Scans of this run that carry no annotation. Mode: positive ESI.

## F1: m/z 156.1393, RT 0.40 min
152.954 5
142.986 100
138.966 6
136.937 7
134.944 6
133.980 53
125.004 20
124.975 13
116.932 8
115.971 12
106.995 9
106.966 6
103.997 13
97.009 20
78.997 17
72.988 8
60.988 6

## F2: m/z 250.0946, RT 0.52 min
235.953 3
234.952 89
230.935 2
218.954 9
216.944 10
209.953 3
201.949 4
200.948 9
198.932 7
191.943 3
184.969 3
174.985 4
172.970 3
163.963 3
137.064 3
137.044 3
136.062 100

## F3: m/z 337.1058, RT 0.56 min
337.105 33
331.219 8
329.885 7
314.929 14
313.925 17
312.930 79
310.908 6
309.906 8
308.907 30
306.907 7
299.908 13
298.898 6
297.896 10
296.913 16
295.921 16
294.919 100
294.880 6
290.904 25
289.900 6
286.938 6
283.870 6
277.907 8
277.877 5
276.909 26
272.897 6
269.923 7
258.901 9

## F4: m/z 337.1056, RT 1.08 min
337.108 47
331.215 6
326.915 8
317.934 9
314.928 9
313.931 15
312.931 87
309.907 5
308.909 27
306.904 12
299.906 9
297.901 8
296.917 14
295.918 14
294.921 100
291.903 5
290.900 30
278.907 6
276.909 23
273.872 5
269.922 10
268.909 5
258.898 10
110.072 7

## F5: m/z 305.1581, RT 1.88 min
305.158 100
301.907 6
270.926 5
269.924 19
267.912 10
263.904 15
261.931 6
260.922 7
245.891 6
233.902 5

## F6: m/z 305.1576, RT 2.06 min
305.157 100
270.923 3
269.922 10
263.905 11
260.919 10
255.895 3
248.945 4
245.895 4

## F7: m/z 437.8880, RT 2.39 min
434.192 6
400.166 9
396.884 22
391.177 7
386.899 10
380.867 7
379.871 6
378.873 60
368.885 43
364.198 6
362.667 7
360.863 12
353.158 5
350.876 12
348.171 6
342.874 6
322.883 5
292.901 5
290.896 5
285.138 14
257.141 14
195.093 5
187.107 6
147.114 7
130.087 10
120.084 7
111.073 11
110.072 100

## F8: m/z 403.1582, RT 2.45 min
403.158 100
400.904 4
372.902 4
366.868 3
362.881 4
359.870 3
350.873 4
332.894 4
327.869 3
251.149 7
223.157 16
178.130 13
129.101 11
111.072 4
110.073 27
84.080 7
72.081 4

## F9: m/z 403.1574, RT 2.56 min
403.157 100
382.889 5
359.879 8
354.890 10
331.219 6
296.878 6
129.105 6
120.078 7

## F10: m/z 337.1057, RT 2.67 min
337.106 28
331.217 7
317.939 7
314.930 13
313.203 5
312.927 70
310.904 5
309.913 6
308.908 24
306.902 5
299.907 11
297.907 9
296.915 10
295.917 11
294.920 100
290.902 16
289.895 7
286.934 5
276.910 15
266.949 6
164.070 6
110.070 9

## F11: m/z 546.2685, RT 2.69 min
546.267 10
537.765 7
537.261 10
532.242 6
514.226 5
478.243 5
477.741 9
431.193 4
423.237 16
421.181 5
403.185 4
334.141 4
288.145 15
285.129 3
284.126 21
268.166 5
255.146 15
236.122 4
235.119 36
170.100 4
169.098 16
157.080 12
156.078 100
141.103 12
120.081 5
111.074 5
110.072 88
70.066 4

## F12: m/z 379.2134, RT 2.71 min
366.175 4
354.881 8
331.216 6
329.891 4
311.881 4
308.907 8
290.897 6
266.159 4
253.163 6
251.152 4
209.104 17
201.124 11
192.079 4
181.111 13
166.063 6
141.105 5
136.088 5
133.061 8
129.103 7
115.088 4
111.075 4
110.072 100
93.045 4
86.099 6
84.080 7
83.061 5
72.082 4
70.065 9

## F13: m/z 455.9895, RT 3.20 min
400.180 13
382.165 12
285.144 11
283.153 13
282.129 8
257.145 11
246.189 9
237.131 40
236.132 9
235.124 26
225.105 12
207.131 17
195.092 12
192.110 13
174.097 13
166.067 25
162.108 8
147.119 10
137.084 10
136.080 100
130.089 12
129.106 17
120.085 60
110.075 94
84.084 17
84.047 9
74.063 11
70.069 12

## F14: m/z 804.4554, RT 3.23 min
804.458 74
751.665 8
751.417 7
746.422 8
745.419 22
718.332 6
708.866 7
688.397 8
652.346 7
617.358 7
488.306 11
389.148 8
274.117 8
244.142 9
226.130 9
213.170 42
202.093 7
186.178 17
186.133 11
185.175 100
175.129 20
159.100 20
136.082 8
129.109 53
110.076 9
86.101 33
84.086 17
72.085 19

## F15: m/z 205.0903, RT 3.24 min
205.089 2
200.958 2
184.977 3
178.050 1
174.993 11
172.977 1
166.046 3
165.054 8
164.049 100
163.041 23
158.996 2
158.074 2
156.981 3
149.068 2
142.026 3
138.972 2
131.067 4
106.070 7
84.964 2

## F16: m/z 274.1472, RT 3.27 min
269.928 2
257.978 1
254.970 1
253.971 2
252.971 33
252.927 2
236.959 3
235.959 6
235.129 3
234.960 100
230.937 1
216.948 10
212.131 1
207.131 2
198.938 6
170.967 1
166.067 3
162.108 6
156.083 1
145.054 1
138.071 1
123.120 1
121.090 4
120.085 35
111.075 1
110.075 24
103.058 7
70.068 2

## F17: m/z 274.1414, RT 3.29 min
269.922 2
260.918 1
257.972 2
253.964 1
252.965 36
248.943 1
244.939 1
239.942 1
236.953 3
235.954 7
235.122 2
234.955 100
230.931 2
216.945 14
207.128 2
198.935 7
166.065 3
162.107 3
121.088 3
120.083 31
111.074 1
110.074 21
103.056 8
93.069 1
91.056 2
70.067 2

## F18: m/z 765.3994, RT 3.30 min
700.615 8
700.363 11
683.104 9
682.855 21
682.606 20
682.353 14
389.135 8
332.186 9
300.196 7
262.152 13
261.148 84
258.113 10
244.131 9
213.163 45
201.090 17
186.171 9
185.168 100
185.132 18
159.094 14
157.137 23
148.063 86
136.078 14
130.052 19
129.104 30
102.057 29
86.098 62
84.046 15
72.082 9

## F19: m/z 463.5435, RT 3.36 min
461.196 24
446.869 31
428.856 45
382.206 21
368.892 24
359.874 13
350.878 13
332.865 12
330.383 17
303.157 13
302.151 100
195.084 26
188.072 35
165.070 12
159.091 23
158.094 12
136.076 60
129.103 32
120.078 21
110.072 36
86.098 25
70.066 34

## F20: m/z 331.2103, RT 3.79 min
331.210 100
329.192 17
308.910 9
299.906 11
290.900 6
269.922 5
232.934 8
202.107 6
145.051 6
105.034 6

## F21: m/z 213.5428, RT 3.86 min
212.036 100
200.946 17
198.022 28
194.029 15
193.951 26
184.942 11
180.010 24
176.938 12
174.985 12
172.967 17
172.088 34
170.054 71
161.047 16
158.927 20
158.055 13
156.011 38
142.986 89
141.041 12
140.017 15
133.981 34
133.064 15
131.059 19
108.044 99
107.060 23
102.971 26
93.058 23
92.051 62
84.959 76

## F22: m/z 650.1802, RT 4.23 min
650.181 100
648.267 4
648.185 14
620.164 12
619.165 16
617.167 4
593.176 5
592.172 11
591.169 29
590.170 4
589.180 4
519.144 9
518.146 9
337.108 6
129.102 18
120.080 6
110.072 12
86.096 12

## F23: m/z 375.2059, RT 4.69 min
375.205 100
373.252 3
373.187 11
372.901 2
356.878 3
355.890 6
354.882 13
329.892 3
308.904 4
290.900 4
167.054 3
145.049 3
135.067 5
134.059 3
121.050 4

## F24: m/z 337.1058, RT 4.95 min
337.104 7
326.919 5
314.930 11
313.936 6
312.929 30
308.911 14
297.898 12
296.915 7
295.921 5
294.921 31
290.896 6
276.908 17
227.162 8
226.156 100
202.108 5
166.136 13
154.133 18
153.126 7
142.086 6
125.108 8
116.074 8

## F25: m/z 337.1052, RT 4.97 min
337.106 19
326.925 5
317.937 4
313.923 4
312.928 23
308.905 8
296.916 4
295.916 6
294.918 34
290.903 7
278.915 4
276.910 12
272.888 4
268.920 4
254.213 6
228.195 8
227.157 20
226.156 100
166.136 19
154.135 13
153.127 10
142.087 16
125.111 7
123.093 4
116.072 15

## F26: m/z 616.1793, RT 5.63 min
616.178 100
614.180 8
560.178 1
559.170 2
558.167 9
557.165 22
555.166 1
543.148 1
540.003 1
499.151 1
498.153 1

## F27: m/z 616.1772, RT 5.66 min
616.178 100
614.182 7
559.170 2
558.167 12
557.164 32
556.171 1
555.168 2
543.147 1
498.152 1

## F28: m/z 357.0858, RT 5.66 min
346.078 29
337.075 100
336.073 12
334.078 10
331.080 10
330.071 12
329.894 15
329.060 22
327.887 10
325.071 27
308.914 10
263.920 11
262.923 27
133.989 28
115.979 24
97.968 28

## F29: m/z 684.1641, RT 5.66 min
658.177 10
657.173 41
656.170 100
655.181 3
654.174 5
639.169 2
638.160 7
616.172 3
613.181 6
612.179 14
596.173 3
595.169 21
594.169 50
593.168 2
592.176 3
580.148 4
579.145 8
551.186 2
550.177 3
540.149 4
539.151 9
523.144 3
522.144 21
521.141 50
520.154 2
519.143 3
499.155 4
498.151 6

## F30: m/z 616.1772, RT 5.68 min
616.178 100
614.183 7
559.170 2
558.167 13
557.165 33
556.173 1
555.169 2
543.149 1
498.152 1

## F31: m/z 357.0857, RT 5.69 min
346.081 15
338.067 8
337.074 100
336.074 9
330.893 6
329.060 18
328.080 7
325.074 19
323.067 6
314.057 6
311.057 8
308.912 10
299.908 10
266.953 6
262.919 11
193.947 7
170.011 6
152.000 8
133.989 18
115.980 25
97.968 37

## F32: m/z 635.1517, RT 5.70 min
635.159 6
633.184 8
632.171 9
631.133 2
628.143 2
624.175 1
619.182 2
618.184 10
617.180 48
616.177 100
616.047 2
615.190 2
614.183 7
613.130 2
605.141 1
604.145 2
603.673 1
591.164 2
573.167 1
558.164 3
557.163 12
555.175 2
498.158 1
216.124 2

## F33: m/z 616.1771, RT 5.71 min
616.177 100
614.181 7
559.170 2
558.167 13
557.164 35
556.172 1
555.168 2
543.148 1
499.154 1
498.150 2

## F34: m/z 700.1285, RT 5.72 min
694.150 2
692.151 12
691.149 46
690.146 92
689.146 4
688.153 4
676.123 2
675.128 2
674.139 12
673.138 40
672.136 100
671.140 4
670.139 7
664.133 3
663.629 10
663.131 5
660.145 2
655.128 2
654.122 7
632.139 3
631.137 2
629.143 2
628.143 3
616.174 2
613.113 3
610.151 2
437.196 7
120.082 2

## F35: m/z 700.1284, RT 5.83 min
694.160 3
692.152 12
691.147 42
690.144 100
689.155 3
688.146 8
686.146 4
676.120 3
675.152 3
674.141 10
673.138 50
672.136 98
670.132 6
664.122 4
663.633 9
663.130 12
655.122 4
654.122 6
644.007 4
633.154 3
631.131 3
628.143 5
616.169 5
604.154 4

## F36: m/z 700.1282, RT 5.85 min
692.160 7
691.150 26
690.144 92
689.150 4
688.149 7
675.127 3
674.139 11
673.136 39
672.135 100
670.141 11
664.134 6
663.625 9
663.131 10
655.120 4
654.126 8
644.016 4
628.144 4
616.182 3

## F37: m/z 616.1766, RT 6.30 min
616.176 100
614.177 8
572.148 2
559.170 1
558.165 12
558.013 2
557.166 31
556.172 1
555.168 3
540.005 3
498.150 2
477.982 1
393.971 1
184.076 1

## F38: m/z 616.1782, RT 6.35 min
616.177 100
614.178 8
559.172 2
558.168 11
558.023 2
557.165 28
557.114 2
555.164 2
540.004 4
393.975 1

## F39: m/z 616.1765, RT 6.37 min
616.177 100
614.185 9
572.148 1
559.169 3
558.171 11
558.016 2
557.163 29
555.166 3
540.007 4
498.153 1
477.990 2
184.078 1

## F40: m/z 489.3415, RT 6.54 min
489.340 100
448.858 2
446.863 7
437.189 4
428.851 10
421.181 2
419.180 11
414.848 2
410.840 3
400.848 2
368.889 3

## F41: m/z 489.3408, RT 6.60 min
489.341 100
446.861 13
437.185 14
428.852 16
419.182 21
410.846 7
401.183 6
382.842 6
350.879 6
220.937 6

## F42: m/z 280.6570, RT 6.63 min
269.921 9
246.992 7
228.981 25
217.988 8
216.978 33
210.966 17
198.968 22
194.948 6
193.948 9
192.958 8
190.963 31
185.078 11
184.074 100
181.027 6
180.956 18
172.953 39
163.015 7
162.949 10
154.943 48
149.012 25
139.030 9
136.932 43
131.003 24
124.999 21
118.922 19
112.992 25
104.107 54
86.096 17

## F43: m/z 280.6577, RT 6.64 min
269.918 8
258.043 9
246.988 6
228.978 25
217.987 6
216.978 38
210.971 10
199.978 8
198.969 32
193.948 12
190.963 23
185.080 5
184.075 100
180.956 20
172.954 23
162.949 10
154.944 28
150.037 7
149.013 16
139.032 6
136.933 25
131.002 30
128.989 6
125.001 31
118.922 5
112.992 14
104.108 48
86.098 13

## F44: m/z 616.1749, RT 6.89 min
616.177 100
614.178 6
558.168 10
557.165 29
557.114 4
540.008 7
477.994 6
393.977 4

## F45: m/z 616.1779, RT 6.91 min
616.177 100
614.177 7
559.165 3
558.159 11
558.027 4
557.166 20
556.176 3
540.004 11
477.989 6
393.987 3
390.851 4
337.106 4
331.953 4
146.981 3

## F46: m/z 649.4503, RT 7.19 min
649.449 100
184.074 20

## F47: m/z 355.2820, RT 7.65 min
355.284 100
353.189 5
335.190 13
321.200 5
317.179 8
304.187 6
303.187 23
285.174 6
264.273 8
184.074 4
90.977 5

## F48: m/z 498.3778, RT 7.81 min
441.213 8
436.204 12
418.201 5
404.853 5
389.263 6
380.774 31
380.271 49
372.270 23
371.766 48
371.264 100
363.272 5
362.762 40
362.262 65
265.267 10
264.269 42
261.154 6
258.040 15
248.150 6
244.140 6
240.031 14
216.982 17
198.967 11
184.073 20
180.960 14
162.949 8
136.932 5
104.109 5
86.097 7

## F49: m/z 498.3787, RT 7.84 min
450.824 4
436.209 8
381.271 5
380.771 15
380.274 34
373.262 5
372.270 17
371.769 51
371.267 100
363.267 11
362.761 22
362.422 5
362.259 47
362.204 4
322.872 4
276.054 4
265.258 5
264.272 27
258.043 13
257.155 4
253.143 4
248.151 12
216.981 11
198.967 7
184.072 10
180.958 5
162.949 4
125.000 4

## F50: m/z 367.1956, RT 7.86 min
367.196 100
365.133 7
311.194 4
267.094 6
237.078 4
228.063 5
216.977 5
209.046 5
185.052 4
163.041 3
123.014 3
115.978 6
86.098 4

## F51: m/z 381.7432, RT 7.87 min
362.207 3
361.205 10
344.199 6
343.193 17
330.204 10
329.201 80
313.198 4
312.194 12
311.191 100
293.180 15
184.074 7
154.944 6
124.999 4

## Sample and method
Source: Mus musculus
Mass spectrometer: impact
Preparation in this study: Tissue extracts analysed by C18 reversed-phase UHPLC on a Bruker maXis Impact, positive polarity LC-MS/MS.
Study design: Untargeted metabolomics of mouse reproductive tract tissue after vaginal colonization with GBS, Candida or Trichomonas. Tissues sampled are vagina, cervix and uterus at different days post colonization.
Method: C18 RP-UHPLC positive maXis Impact
Treatment: GBS colonization
Material: cervix
Keywords: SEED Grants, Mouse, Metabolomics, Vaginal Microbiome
